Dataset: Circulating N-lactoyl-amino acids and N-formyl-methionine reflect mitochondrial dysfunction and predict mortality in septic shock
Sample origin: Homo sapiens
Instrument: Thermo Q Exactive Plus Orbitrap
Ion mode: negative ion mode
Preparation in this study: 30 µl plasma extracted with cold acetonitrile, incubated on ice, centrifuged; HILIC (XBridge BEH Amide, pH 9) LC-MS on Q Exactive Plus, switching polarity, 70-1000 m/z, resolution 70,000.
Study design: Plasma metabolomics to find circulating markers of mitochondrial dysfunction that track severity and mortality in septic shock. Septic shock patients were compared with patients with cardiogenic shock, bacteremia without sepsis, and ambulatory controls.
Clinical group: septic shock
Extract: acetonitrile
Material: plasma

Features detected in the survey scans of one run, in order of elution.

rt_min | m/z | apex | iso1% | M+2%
2.53 | 289.129 | 3.5e4 | - | -
2.53 | 249.063 | 3.4e4 | - | -
2.55 | 255.631 | 8.5e5 | 27 | -
2.55 | 296.617 | 6.5e5 | 25 | -
2.55 | 213.086 | 6.2e5 | 24 | -
2.55 | 287.612 | 6.1e5 | 27 | -
2.55 | 89.025 | 4.9e5 | - | -
2.55 | 175.098 | 4.0e5 | - | -
2.55 | 111.020 | 3.6e5 | - | -
2.55 | 328.162 | 3.1e5 | 41 | -
2.55 | 92.035 | 3.0e5 | - | -
2.55 | 199.098 | 2.1e5 | - | -
2.55 | 171.066 | 2.1e5 | - | -
2.55 | 184.000 | 1.8e5 | - | -
2.55 | 123.045 | 1.7e5 | - | -
2.55 | 181.010 | 1.7e5 | - | -
2.55 | 88.004 | 1.6e5 | - | -
2.55 | 134.973 | 1.6e5 | - | -
2.55 | 204.971 | 1.6e5 | - | -
2.55 | 295.112 | 1.4e5 | - | -
2.55 | 275.104 | 1.3e5 | - | -
2.55 | 187.098 | 1.3e5 | - | -
2.55 | 97.030 | 1.2e5 | - | -
2.55 | 257.103 | 1.1e5 | - | -
2.55 | 201.113 | 1.1e5 | - | -
2.55 | 189.041 | 1.1e5 | - | -
2.55 | 139.007 | 9.8e4 | - | -
2.55 | 469.227 | 9.7e4 | - | -
2.55 | 427.180 | 9.2e4 | - | -
2.55 | 247.083 | 8.6e4 | - | -
2.55 | 102.020 | 8.5e4 | - | -
2.55 | 215.056 | 8.4e4 | - | -
2.55 | 141.019 | 8.0e4 | - | -
2.55 | 181.087 | 7.6e4 | - | -
2.55 | 194.906 | 7.6e4 | - | -
2.55 | 198.966 | 7.3e4 | - | -
2.55 | 284.268 | 7.3e4 | - | -
2.55 | 124.052 | 7.0e4 | - | -
2.55 | 139.040 | 6.9e4 | - | -
2.55 | 303.172 | 6.7e4 | - | -
